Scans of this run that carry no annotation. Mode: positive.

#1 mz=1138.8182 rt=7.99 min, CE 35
1111.346 37
1097.430 40
724.065 37
550.531 35
416.214 52
370.063 60
341.657 34
311.937 32
261.719 34
181.098 32
138.055 34
136.075 50
130.952 38
129.102 100
120.080 99
86.096 49
84.081 66
84.044 58

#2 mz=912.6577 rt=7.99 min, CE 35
912.653 77
911.154 17
911.055 20
910.952 35
910.847 34
909.238 17
908.346 25
702.340 26
428.068 32
416.213 52
384.078 100
248.124 23
227.048 23
149.619 25
149.609 24
147.076 23
136.075 23
120.080 32

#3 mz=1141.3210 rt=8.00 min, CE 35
1141.317 52
1139.067 18
1135.941 16
1135.569 24
1135.440 38
1135.317 21
1135.192 41
1135.066 21
428.068 29
417.216 15
416.213 66
385.081 22
384.079 100
248.123 27
227.048 25
178.292 18
147.076 17
120.080 18

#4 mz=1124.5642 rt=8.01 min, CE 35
1124.560 100
1121.303 12
1119.438 15
1119.305 14
1118.927 14
1099.041 13
1093.011 11
1086.156 22
1079.315 16
1076.174 14
1039.166 16
1030.131 12
804.668 11
428.069 14
384.078 39
288.154 21
136.075 10
120.080 12

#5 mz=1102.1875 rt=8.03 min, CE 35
1102.184 97
1100.425 36
1100.183 29
1099.932 41
1099.675 23
1099.104 37
1097.677 97
1096.807 23
1094.555 25
1033.527 24
929.608 24
416.213 100
398.202 24
248.124 23
178.287 58
147.076 30
129.102 24
120.080 41

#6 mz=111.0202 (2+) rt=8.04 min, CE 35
134.972 5
116.962 47
115.964 5
100.011 20
97.508 5
88.503 100
88.004 7
79.498 13
75.935 9
43.018 6
42.034 19

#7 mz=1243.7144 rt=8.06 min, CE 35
1241.918 10
1241.707 11
1241.321 11
1240.379 17
1238.006 10
1236.912 12
1234.130 10
703.344 10
702.342 25
417.216 21
416.214 100
398.203 18
270.144 16
248.124 31
178.289 48
147.076 26
136.075 14
120.080 15

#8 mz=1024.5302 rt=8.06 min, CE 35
1022.970 28
1022.772 26
1022.582 18
1021.564 16
1021.103 15
1019.526 15
702.340 41
417.217 25
416.213 100
398.203 18
248.123 38
149.625 18
149.615 24
149.604 17
147.076 35
136.075 38
130.049 15
120.080 47

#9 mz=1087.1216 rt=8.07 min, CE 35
1087.119 72
1085.188 14
1084.679 14
1081.801 14
702.340 30
684.329 14
417.216 19
416.213 100
398.202 24
248.124 38
178.290 71
147.076 34
136.075 33
130.049 15
120.080 35

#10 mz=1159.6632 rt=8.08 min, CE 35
1157.629 11
1155.065 13
1154.586 12
815.424 14
703.343 12
702.340 37
684.329 12
417.216 16
416.213 100
398.203 19
270.144 12
248.123 43
178.288 65
147.076 30
136.075 22
130.049 12
128.842 10
120.080 22

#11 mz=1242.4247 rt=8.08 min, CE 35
1239.711 14
1238.582 13
1234.630 11
944.472 11
815.424 13
703.343 12
702.341 31
417.217 26
416.214 100
398.203 17
270.144 12
248.124 36
178.289 43
147.076 28
138.038 10
136.075 18
130.049 12
120.080 17

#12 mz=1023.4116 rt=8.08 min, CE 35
1023.422 19
1021.527 22
1021.367 15
1020.882 18
1017.821 16
1017.345 17
815.423 19
702.340 37
417.217 20
416.213 100
248.123 27
178.289 92
147.076 43
136.075 36
130.049 16
120.080 43

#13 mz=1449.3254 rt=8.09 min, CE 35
1447.818 10
1446.813 8
1446.563 7
1445.811 8
1442.944 6
944.468 7
815.425 7
702.341 15
417.217 20
416.214 100
398.203 16
270.144 12
248.124 30
178.292 16
161.034 7
161.025 6
147.076 13
130.049 6

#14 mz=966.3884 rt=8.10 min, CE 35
964.750 24
964.376 25
964.107 41
963.991 24
963.812 30
703.343 31
702.340 59
684.331 23
417.217 22
416.213 100
398.202 25
248.124 58
178.288 23
147.076 61
136.075 60
130.049 29
120.080 77

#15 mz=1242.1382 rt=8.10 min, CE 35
1242.125 18
1239.159 12
1239.060 10
1237.066 14
815.427 10
702.341 26
417.216 16
416.214 100
398.203 15
270.144 12
248.124 35
147.076 23
138.053 11
138.045 10
138.037 10
136.075 14
130.049 13
120.080 15

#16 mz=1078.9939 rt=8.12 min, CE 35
1078.995 35
1077.049 34
1076.893 17
1076.668 38
1076.414 25
1076.091 21
1075.167 20
1074.356 33
1073.477 21
1039.718 17
702.340 19
416.213 60
288.155 57
248.123 18
178.291 100
147.076 18
136.075 27
120.080 36

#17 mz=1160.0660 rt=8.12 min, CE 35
1158.401 16
1156.912 19
1155.626 21
1153.523 15
1152.138 15
1116.955 18
702.339 37
417.216 20
416.213 100
398.202 16
248.123 27
149.628 20
149.618 31
149.608 26
149.598 17
147.076 30
136.075 20
120.080 20

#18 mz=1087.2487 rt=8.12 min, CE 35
1085.553 19
1085.240 15
1084.484 14
1082.555 13
702.340 26
645.321 12
417.216 16
416.213 100
398.202 16
270.144 13
248.123 35
178.291 25
147.076 37
136.075 33
130.049 17
120.080 32

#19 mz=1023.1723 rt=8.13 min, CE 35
1021.406 12
1020.817 15
1020.679 12
815.426 12
703.344 13
702.341 29
684.330 12
544.272 13
417.216 17
416.214 100
398.203 16
270.144 12
248.124 37
178.291 36
147.076 39
136.075 38
130.049 17
120.080 45

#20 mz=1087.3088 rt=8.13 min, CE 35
1085.745 25
1085.188 13
1083.789 19
1083.259 23
1081.707 19
703.342 14
702.339 38
684.328 16
417.216 20
416.213 100
398.203 15
248.123 39
178.294 26
178.285 57
147.076 34
136.075 28
130.049 16
120.080 35

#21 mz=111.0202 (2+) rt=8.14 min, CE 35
134.972 6
116.962 47
100.011 21
97.508 5
88.503 100
88.004 6
79.498 13
75.935 8
42.034 19

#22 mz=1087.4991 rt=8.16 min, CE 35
1084.114 19
1083.549 19
1082.645 22
1082.493 20
1080.381 17
815.424 17
702.340 38
417.216 23
416.213 100
398.203 20
270.144 21
248.124 46
178.293 45
178.283 43
147.076 39
136.075 35
130.049 20
120.080 40

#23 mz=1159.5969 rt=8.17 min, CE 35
1157.594 14
1156.517 12
1154.897 13
944.463 12
815.423 17
703.341 14
702.340 37
645.319 12
417.216 21
416.213 100
398.202 19
270.144 13
248.123 39
147.076 26
136.075 22
130.049 11
128.850 11
120.080 22

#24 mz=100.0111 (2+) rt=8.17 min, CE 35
178.291 100
178.281 14
83.085 9
83.012 16
82.065 8
82.028 10
79.054 8
72.080 9
72.044 15
68.994 7
58.029 24
56.049 11
55.054 23
55.018 24
44.049 9
44.013 19
43.018 45
42.034 8

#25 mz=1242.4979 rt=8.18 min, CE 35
1242.491 93
1240.643 12
1239.456 12
1238.269 13
1237.550 12
1237.134 13
1233.951 16
815.425 12
702.341 23
417.216 13
416.213 100
398.202 15
248.123 33
178.289 12
147.076 25
138.053 12
136.075 13
120.080 15

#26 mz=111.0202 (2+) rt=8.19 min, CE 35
134.972 8
116.962 47
100.011 22
97.508 13
88.503 100
88.004 5
75.935 9
42.034 20

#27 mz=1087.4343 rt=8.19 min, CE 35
1087.440 46
1085.248 41
1084.549 19
1083.054 17
1082.188 16
1080.295 16
815.426 15
702.341 39
417.216 22
416.213 100
398.203 15
248.123 41
178.292 54
178.282 24
147.076 30
136.075 40
130.049 16
120.080 35

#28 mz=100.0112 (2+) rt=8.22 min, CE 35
178.287 100
83.012 11
82.065 10
82.028 10
79.968 6
77.041 8
72.081 8
72.044 18
69.033 6
68.994 7
58.065 10
58.028 28
56.049 10
55.054 25
55.018 20
44.013 19
43.018 27
42.034 16

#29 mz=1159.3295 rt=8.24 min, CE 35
1159.333 40
1157.436 12
1157.125 14
1156.877 17
1155.076 11
1153.595 23
1153.451 16
1152.519 12
1128.323 12
702.341 25
684.328 11
417.216 16
416.213 100
398.203 16
248.124 35
147.076 27
136.075 20
120.080 18

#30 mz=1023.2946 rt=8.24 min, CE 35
1023.291 100
1021.458 11
1021.171 12
1020.581 15
1020.386 16
1016.920 15
1010.347 11
1009.526 12
1002.454 10
996.343 13
702.341 21
416.213 57
248.123 22
178.294 24
178.284 34
147.076 25
136.075 19
120.080 31

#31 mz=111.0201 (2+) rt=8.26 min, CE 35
134.972 5
116.962 48
100.011 20
97.508 5
88.503 100
88.004 5
79.498 15
75.935 8
42.034 19

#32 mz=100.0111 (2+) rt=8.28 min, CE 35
178.290 94
83.012 25
82.065 26
82.028 20
77.041 17
72.081 28
72.044 47
69.033 17
68.994 21
58.065 20
58.028 57
56.049 34
55.054 50
55.018 49
44.021 19
44.013 60
43.018 100
42.034 35

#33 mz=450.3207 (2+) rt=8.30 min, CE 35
432.309 7
414.300 100
339.268 22
321.257 15
215.179 7
201.164 9
178.289 5
175.148 6
161.132 6
158.081 8
149.132 5
147.117 4
89.060 5
76.039 9

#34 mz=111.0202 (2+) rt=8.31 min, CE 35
157.988 9
134.972 31
116.962 59
115.964 5
100.011 57
97.508 39
97.009 7
93.946 4
88.503 100
75.935 13
43.018 6
42.034 28

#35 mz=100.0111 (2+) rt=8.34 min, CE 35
178.294 64
178.284 93
83.085 25
83.013 32
72.081 32
72.044 70
69.033 29
68.994 29
59.031 26
58.065 24
58.029 76
56.049 38
55.054 91
55.018 65
50.725 38
44.013 67
43.018 100
41.038 23

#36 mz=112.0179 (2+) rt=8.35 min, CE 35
134.972 8
116.962 51
100.011 22
97.508 11
89.005 4
88.503 100
75.935 10
42.034 18

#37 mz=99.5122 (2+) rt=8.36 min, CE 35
178.294 8
178.284 14
60.044 100
59.060 13
58.028 5
55.054 7
44.013 4
43.018 55
42.034 8

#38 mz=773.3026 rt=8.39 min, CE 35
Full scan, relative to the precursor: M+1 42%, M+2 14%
773.302 40
755.291 7
713.280 4
597.271 14
537.249 6
473.155 18
455.144 7
413.134 14
339.133 10
313.154 9
311.139 100
299.138 5
297.123 41
285.123 4
279.112 12
237.102 6
227.117 4
184.073 14

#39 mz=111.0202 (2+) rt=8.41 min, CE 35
157.988 7
134.972 28
116.962 55
115.964 4
100.011 57
97.508 34
97.009 6
93.946 4
88.503 100
75.935 13
43.018 4
42.034 27

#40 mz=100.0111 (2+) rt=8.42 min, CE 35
178.287 14
102.792 14
83.012 26
82.065 23
82.028 15
72.081 32
72.044 39
69.033 24
58.065 23
58.028 55
56.049 36
55.054 78
55.018 35
44.049 22
44.013 72
43.018 100
42.034 22
41.039 17

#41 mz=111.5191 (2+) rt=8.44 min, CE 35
134.972 10
116.962 53
100.011 27
97.508 17
88.503 100
75.935 11
42.034 23

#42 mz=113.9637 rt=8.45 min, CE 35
82.013 8
80.034 16
71.029 100
62.024 9
58.998 6
42.034 15
41.038 4
40.987 7

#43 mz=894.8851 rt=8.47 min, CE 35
515.300 36
304.084 34
230.170 36
228.053 30
206.117 29
188.964 29
137.053 32
129.102 100
86.096 97
84.081 71
84.044 37

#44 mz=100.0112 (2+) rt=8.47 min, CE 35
178.291 47
152.436 16
83.012 23
82.065 22
82.029 17
72.081 27
72.044 45
70.065 15
69.033 18
58.065 21
58.029 48
56.049 40
55.054 62
55.018 28
44.049 20
44.013 53
43.018 100
42.034 35

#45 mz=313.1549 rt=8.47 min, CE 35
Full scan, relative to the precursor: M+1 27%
313.154 100
285.159 18
241.131 11
239.117 19
238.091 10
225.102 14
212.131 14
211.122 27
175.089 10
159.080 14
123.080 14
120.080 10
97.064 18
95.085 17
81.070 12
69.070 10
55.054 14
50.005 11

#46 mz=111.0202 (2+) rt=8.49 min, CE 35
134.972 12
116.962 52
100.011 29
97.508 18
88.503 100
75.935 10
42.034 21

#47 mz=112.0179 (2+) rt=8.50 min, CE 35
134.972 11
116.962 52
100.011 26
97.508 17
88.503 100
75.935 10
42.034 20

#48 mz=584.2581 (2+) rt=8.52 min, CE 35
584.257 100
566.245 2
300.142 2
299.138 2
298.126 30
297.123 40

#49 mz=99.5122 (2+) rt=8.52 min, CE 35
178.293 42
178.284 29
83.085 35
83.012 17
82.065 26
77.042 27
72.081 32
72.044 46
68.994 22
58.065 37
58.029 66
56.049 22
55.054 85
55.018 42
50.725 28
44.013 50
43.018 100
42.034 28

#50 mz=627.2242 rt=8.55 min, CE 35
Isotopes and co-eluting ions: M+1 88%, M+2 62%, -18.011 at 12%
470.219 100
468.203 7
424.214 4
413.197 6
395.187 15
339.160 4
337.146 7
283.098 13
242.032 7

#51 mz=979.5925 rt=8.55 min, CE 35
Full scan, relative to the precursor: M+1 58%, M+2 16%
450.321 10
432.310 28
414.299 100
339.267 16
321.257 11
215.179 5
201.163 7
175.148 4
161.132 5
158.081 6

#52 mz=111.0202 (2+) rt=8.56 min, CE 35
134.972 7
116.962 47
100.011 26
97.508 12
88.503 100
75.935 9
42.034 18

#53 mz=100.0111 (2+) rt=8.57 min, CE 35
178.289 23
87.081 9
83.085 9
82.065 20
77.041 15
72.081 15
72.044 22
58.065 10
58.028 33
56.049 23
55.054 42
55.018 23
50.725 9
44.021 12
44.013 35
43.018 100
42.034 15
41.039 17

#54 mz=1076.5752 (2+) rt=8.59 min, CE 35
979.592 8
900.638 5
899.634 73
881.623 5
450.321 7
432.311 14
414.300 100
339.268 14
321.258 8

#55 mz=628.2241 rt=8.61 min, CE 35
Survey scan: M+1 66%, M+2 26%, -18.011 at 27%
569.182 5
472.218 4
471.219 100
470.219 4
469.202 17
467.185 5
454.179 7
427.229 4
425.212 13
423.195 4

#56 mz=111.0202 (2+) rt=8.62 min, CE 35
134.972 9
116.962 51
100.011 28
97.508 15
88.503 100
75.935 10
42.034 21

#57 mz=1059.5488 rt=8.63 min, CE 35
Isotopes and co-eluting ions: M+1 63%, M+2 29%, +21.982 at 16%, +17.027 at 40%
899.632 11
450.321 14
432.310 31
414.299 100
339.267 17
321.257 12
215.179 5
201.163 6
175.148 5
161.132 5
158.081 7

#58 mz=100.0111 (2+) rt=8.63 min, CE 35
178.290 61
83.013 20
81.069 12
77.041 16
72.081 18
72.044 34
58.065 23
58.029 27
57.070 14
55.054 46
55.018 44
53.038 13
50.726 17
44.049 15
44.013 23
43.018 100
42.034 12
41.038 17

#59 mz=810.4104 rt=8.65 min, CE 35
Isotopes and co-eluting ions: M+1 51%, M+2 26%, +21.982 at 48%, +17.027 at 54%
432.310 7
414.300 100
356.067 6
339.267 17
338.057 4
321.257 12
215.179 4
184.073 16
161.132 5
158.081 5
149.132 4
76.039 7

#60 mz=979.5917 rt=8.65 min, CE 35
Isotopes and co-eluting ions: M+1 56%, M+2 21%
450.320 10
432.310 28
414.300 100
339.268 17
321.257 10
215.179 5
201.163 7
175.148 4
161.132 5
158.081 6
147.117 5

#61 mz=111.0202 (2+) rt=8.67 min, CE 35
157.988 9
134.972 29
116.962 58
100.011 62
97.508 36
97.009 5
93.946 4
88.503 100
75.935 12
42.034 26

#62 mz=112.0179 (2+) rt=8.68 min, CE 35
134.972 9
116.962 52
100.011 28
97.508 16
88.503 100
75.935 12
42.034 21

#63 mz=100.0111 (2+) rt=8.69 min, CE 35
178.287 28
83.013 18
82.065 27
77.042 17
72.081 27
72.044 38
69.033 16
58.065 19
58.028 54
56.049 20
55.922 15
55.054 69
55.018 37
44.021 20
44.013 36
43.018 100
42.034 19
41.038 27

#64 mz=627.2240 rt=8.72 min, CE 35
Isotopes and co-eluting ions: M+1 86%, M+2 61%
537.542 6
470.219 100
468.205 8
415.321 11
395.186 11
365.179 8
283.098 7
242.032 9
191.927 8
143.170 7
121.044 7

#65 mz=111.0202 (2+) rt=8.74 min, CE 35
157.988 11
134.972 33
116.962 64
100.011 68
97.508 36
88.503 100
75.935 12
42.034 30

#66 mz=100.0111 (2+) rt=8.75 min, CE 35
150.404 14
83.085 22
83.012 21
82.065 21
82.028 17
75.026 17
72.044 38
69.033 17
68.994 22
58.028 61
56.049 15
55.054 70
55.018 21
44.049 23
44.021 15
44.013 50
43.018 100
42.034 22

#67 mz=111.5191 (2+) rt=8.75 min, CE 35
134.972 12
116.962 56
100.011 31
97.508 19
89.005 4
88.503 100
75.935 12
42.034 24

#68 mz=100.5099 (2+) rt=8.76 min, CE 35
178.285 9
60.044 100
59.060 18
58.028 5
55.054 9
44.013 4
43.018 61
42.034 9

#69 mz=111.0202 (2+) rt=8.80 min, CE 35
157.988 12
134.972 36
116.962 65
100.011 71
97.508 39
93.946 4
88.503 100
75.935 14
42.034 31

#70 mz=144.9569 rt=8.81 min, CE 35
122.019 27
121.966 20
104.008 6
103.955 14
99.003 5
97.007 15
93.036 5
81.014 6
78.997 21
75.026 6
72.009 4
62.929 100
60.986 11
60.957 5
43.018 10
42.034 4

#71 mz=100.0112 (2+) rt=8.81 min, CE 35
178.287 54
83.085 24
83.012 22
82.065 16
77.041 16
72.080 47
72.044 51
58.065 28
58.028 54
56.049 21
55.054 93
55.018 33
50.726 17
44.049 24
44.021 20
44.013 46
43.018 100
42.034 27

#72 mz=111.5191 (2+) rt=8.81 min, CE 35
134.972 12
116.962 58
111.519 4
100.011 33
97.508 19
88.503 100
75.935 12
42.034 22

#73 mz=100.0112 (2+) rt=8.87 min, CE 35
83.085 15
83.012 18
82.065 34
75.026 15
72.080 43
72.044 52
69.033 25
66.306 16
58.065 30
58.029 68
56.049 32
55.054 100
55.018 27
44.021 28
44.013 51
43.018 86
42.034 40
41.038 16

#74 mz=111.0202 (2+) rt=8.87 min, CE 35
134.972 11
116.962 54
100.011 31
97.508 17
88.503 100
75.935 10
42.034 21

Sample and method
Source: Homo sapiens
Mass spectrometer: Thermo Orbitrap Fusion Lumos Tribrid
Time: day 28 after CAR T infusion
Clinical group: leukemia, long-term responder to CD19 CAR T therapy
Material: bone marrow serum
Treatment: CD19 CAR T cell therapy
Method: reversed-phase positive
Sample: sample source: Bone marrow serum
Title: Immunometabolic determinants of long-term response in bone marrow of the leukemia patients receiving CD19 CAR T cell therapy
